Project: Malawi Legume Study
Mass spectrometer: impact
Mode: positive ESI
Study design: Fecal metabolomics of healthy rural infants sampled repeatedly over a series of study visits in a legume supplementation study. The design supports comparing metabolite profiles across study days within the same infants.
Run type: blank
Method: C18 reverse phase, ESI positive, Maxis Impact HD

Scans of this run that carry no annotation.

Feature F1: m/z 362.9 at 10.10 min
Ion m/z	abundance
91.0	86
158.9	4
159.0	87
160.0	3
193.2	3
195.1	3
217.0	5
227.0	100
236.1	3
253.0	3
296.1	3
361.1	4
363.2	4
363.3	3

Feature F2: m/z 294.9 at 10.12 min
Ion m/z	abundance
83.1	4
90.9	5
91.0	100
136.0	3
158.2	2
159.0	81
159.3	3
159.9	3
169.0	3
226.9	3
227.0	77
293.2	3
293.2	3
295.0	3

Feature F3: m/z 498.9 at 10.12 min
Ion m/z	abundance
91.0	29
123.0	3
159.0	32
184.9	5
227.0	100
228.0	8
237.1	3
279.1	4
294.9	11
329.1	3
351.2	4
362.9	8
365.0	3
435.3	3

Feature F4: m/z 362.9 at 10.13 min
Ion m/z	abundance
91.0	62
97.1	2
99.1	2
128.0	2
135.0	2
159.0	61
226.6	2
226.9	2
227.0	100
228.0	5
229.0	2
253.0	2
319.1	3
361.1	5

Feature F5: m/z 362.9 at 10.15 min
Ion m/z	abundance
91.0	77
159.0	72
160.0	2
226.9	2
226.9	100
228.0	4
294.9	3
295.1	2
320.0	2
323.0	2
341.0	3
361.1	4
361.2	2
363.2	2

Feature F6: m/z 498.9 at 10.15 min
Ion m/z	abundance
91.0	16
159.0	27
159.1	3
184.9	4
227.0	100
228.0	4
229.0	3
234.0	2
294.9	7
295.9	4
362.9	12
367.0	3
430.9	4
457.3	3

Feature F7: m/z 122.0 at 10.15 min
Ion m/z	abundance
82.1	6
122.0	100

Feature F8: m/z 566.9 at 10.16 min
Ion m/z	abundance
82.9	5
91.0	36
159.0	31
186.8	5
227.0	100
282.3	6
294.9	29
362.9	77
373.0	5
430.9	6
430.9	42
431.9	5
564.4	6
564.7	5

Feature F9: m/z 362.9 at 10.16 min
Ion m/z	abundance
91.0	65
118.0	3
132.0	3
159.0	54
216.9	3
221.7	2
226.2	3
227.0	100
228.0	3
229.0	4
236.9	2
294.9	3
298.0	2
361.0	3

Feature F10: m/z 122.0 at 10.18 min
Ion m/z	abundance
121.9	5
122.0	100
122.1	19

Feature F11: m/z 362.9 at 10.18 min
Ion m/z	abundance
91.0	100
135.0	3
159.0	77
183.1	4
227.0	93
277.2	3
294.9	3
297.0	3
306.2	4
317.2	3
323.0	5
361.2	10
361.4	3
363.3	3

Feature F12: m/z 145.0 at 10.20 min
Ion m/z	abundance
80.9	1
100.1	1
100.5	1
122.0	100
123.0	2
124.0	4
130.1	1
132.0	10
145.0	32

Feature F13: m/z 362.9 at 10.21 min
Ion m/z	abundance
91.0	76
147.0	2
148.0	2
155.5	3
158.9	2
159.0	50
160.0	5
227.0	100
227.9	2
250.0	2
292.9	2
296.0	2
301.2	2
361.2	6

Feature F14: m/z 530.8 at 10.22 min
Ion m/z	abundance
91.0	48
159.0	32
191.0	4
226.1	4
227.0	100
228.0	8
228.9	4
281.1	4
311.0	4
327.9	4
329.0	4
394.0	4
405.3	4
417.0	4

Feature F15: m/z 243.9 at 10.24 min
Ion m/z	abundance
85.1	10
86.1	8
91.0	17
94.1	5
99.1	9
108.0	16
175.0	14
190.1	6
226.5	13
240.9	5
241.3	8
242.3	100
244.1	4

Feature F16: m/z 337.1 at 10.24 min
Ion m/z	abundance
125.0	3
135.0	3
162.1	4
190.0	3
191.0	4
200.9	3
203.1	5
266.2	6
267.1	3
337.0	6
337.0	4
337.1	8
337.1	100
337.2	6

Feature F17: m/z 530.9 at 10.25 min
Ion m/z	abundance
91.0	11
109.9	2
159.0	26
215.0	2
227.0	100
227.0	3
228.0	5
229.0	4
297.0	2
326.9	3
362.9	3
397.2	2
460.0	2
530.9	4

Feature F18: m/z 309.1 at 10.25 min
Ion m/z	abundance
91.0	12
141.0	6
159.0	6
171.0	5
173.0	10
174.9	7
175.0	7
193.1	5
195.1	7
232.1	4
263.0	6
309.0	8
309.1	100
309.3	5

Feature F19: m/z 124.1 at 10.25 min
Ion m/z	abundance
83.1	2
105.9	1
107.1	2
122.1	1
124.0	9
124.0	1
124.1	100
124.2	1

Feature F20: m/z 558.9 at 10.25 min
Ion m/z	abundance
133.0	16
159.0	98
201.0	35
216.9	24
218.9	20
227.0	100
287.0	17
291.0	16
352.9	32
362.9	15
392.9	15
421.9	17
426.2	18
487.8	20

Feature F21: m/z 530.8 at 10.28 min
Ion m/z	abundance
76.2	3
91.0	17
159.0	34
181.4	5
196.0	3
216.9	4
227.0	100
228.0	6
257.0	8
294.9	9
306.3	4
317.0	4
380.2	4
460.9	6

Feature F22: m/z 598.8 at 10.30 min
Ion m/z	abundance
91.0	7
91.0	13
110.3	6
159.0	44
227.0	100
294.9	22
362.9	21
363.9	11
426.9	6
430.9	21
471.0	6
483.8	6
504.9	6
528.9	6

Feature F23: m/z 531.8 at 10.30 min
Ion m/z	abundance
82.9	3
91.0	27
92.0	3
159.0	24
191.0	3
214.0	3
227.0	100
227.0	3
227.9	3
228.0	3
327.0	5
337.0	4
417.3	3
493.0	3

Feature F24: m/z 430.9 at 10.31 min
Ion m/z	abundance
91.0	22
158.9	3
159.0	27
171.0	2
195.1	2
226.9	3
227.0	100
228.0	3
294.9	2
363.9	2
428.3	3
428.4	1
429.0	2
429.3	5

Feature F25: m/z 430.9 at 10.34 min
Ion m/z	abundance
91.0	17
139.3	2
159.0	37
159.0	2
226.6	2
226.6	2
226.9	2
227.0	100
228.0	2
229.0	2
294.9	4
362.9	5
429.3	3
431.3	3

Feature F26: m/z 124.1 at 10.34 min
Ion m/z	abundance
79.1	1
83.1	2
97.6	1
124.0	5
124.0	1
124.1	100

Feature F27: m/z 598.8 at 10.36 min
Ion m/z	abundance
91.0	25
159.0	28
196.0	7
211.9	4
227.0	100
229.0	6
294.9	9
295.9	4
303.9	5
362.9	31
363.9	5
369.4	4
420.0	5
430.9	12

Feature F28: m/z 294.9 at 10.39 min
Ion m/z	abundance
90.0	2
90.7	2
91.0	100
91.0	2
91.1	2
125.1	2
149.1	4
159.0	87
165.2	2
226.9	44
228.0	3
237.1	2
295.1	5
295.2	2

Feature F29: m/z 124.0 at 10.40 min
Ion m/z	abundance
83.1	3
107.1	1
123.9	1
124.0	8
124.1	100

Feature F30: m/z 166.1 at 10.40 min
Ion m/z	abundance
80.9	4
83.1	10
123.1	6
124.1	64
125.1	10
147.9	8
166.1	6
166.1	100

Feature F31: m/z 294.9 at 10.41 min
Ion m/z	abundance
88.0	2
91.0	100
159.0	95
160.0	2
161.0	3
168.0	5
177.0	3
226.9	5
227.0	56
293.1	2
293.2	2
295.1	4
295.1	3
295.2	2

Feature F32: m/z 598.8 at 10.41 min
Ion m/z	abundance
91.0	15
159.0	48
160.0	8
196.0	10
227.0	100
257.0	8
260.1	11
294.9	11
294.9	11
324.9	9
362.9	55
430.9	9
430.9	13
596.4	10

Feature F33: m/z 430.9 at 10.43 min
Ion m/z	abundance
80.1	2
91.0	41
159.0	41
227.0	100
228.0	2
295.0	3
295.9	3
345.2	2
371.2	2
385.0	2
428.3	2
429.3	3
429.3	7
430.8	2

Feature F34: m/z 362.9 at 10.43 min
Ion m/z	abundance
91.0	100
92.0	2
158.9	2
159.0	78
159.0	3
160.0	3
161.0	2
227.0	92
229.0	2
284.3	2
293.1	2
323.0	2
363.0	2
363.2	3

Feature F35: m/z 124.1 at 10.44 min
Ion m/z	abundance
83.1	9
123.9	1
124.0	4
124.1	100

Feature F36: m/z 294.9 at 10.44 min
Ion m/z	abundance
81.1	2
91.0	100
123.0	2
149.1	2
159.0	56
160.0	2
161.0	1
227.0	54
228.0	3
255.0	2
268.0	1
293.1	1
295.0	2
295.1	4

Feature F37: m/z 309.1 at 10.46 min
Ion m/z	abundance
91.0	13
104.5	8
125.0	8
138.1	7
164.2	14
191.0	7
208.0	12
241.0	28
241.1	7
242.0	8
273.0	10
283.1	10
307.2	7
309.1	100

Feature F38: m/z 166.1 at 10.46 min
Ion m/z	abundance
81.0	7
85.0	11
86.6	5
109.0	9
123.1	6
124.1	77
125.1	37
126.1	8
148.1	5
149.1	6
166.1	6
166.1	100

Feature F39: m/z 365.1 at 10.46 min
Ion m/z	abundance
80.9	4
82.7	7
84.5	4
91.0	81
101.1	4
159.0	100
160.0	14
161.0	4
226.9	6
227.0	86
228.0	11
363.2	4
363.2	4
365.1	18

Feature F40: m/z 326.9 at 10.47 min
Ion m/z	abundance
91.0	100
121.0	4
158.8	5
159.0	57
174.0	4
191.0	5
208.9	4
240.0	5
279.9	4
308.2	4
325.3	3
327.0	5
327.2	6
327.3	4

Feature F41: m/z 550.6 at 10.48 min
Ion m/z	abundance
159.0	2
216.9	3
226.9	2
243.9	2
264.2	2
298.3	6
299.3	2
344.9	1
345.2	2
348.0	1
351.0	2
479.5	1
550.6	4
550.6	100

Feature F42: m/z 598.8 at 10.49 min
Ion m/z	abundance
80.9	8
91.0	6
133.0	6
159.0	23
162.0	7
227.0	100
294.9	12
313.0	5
362.9	19
388.9	6
430.9	17
466.7	5
504.9	6
533.0	6

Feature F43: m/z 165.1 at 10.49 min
Ion m/z	abundance
120.0	16
124.1	13
124.1	70
124.1	16
125.1	16
138.0	17
149.1	26
165.1	100

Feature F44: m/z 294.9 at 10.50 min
Ion m/z	abundance
83.1	2
91.0	100
92.0	3
136.1	3
156.9	3
159.0	77
160.0	10
169.5	2
226.6	3
227.0	53
227.0	3
228.0	3
255.0	2
295.2	5

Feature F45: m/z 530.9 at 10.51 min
Ion m/z	abundance
91.0	24
121.0	6
159.0	20
184.6	3
191.9	3
226.9	5
227.0	100
236.0	3
247.0	4
256.1	3
294.9	5
301.0	4
362.9	3
529.3	3
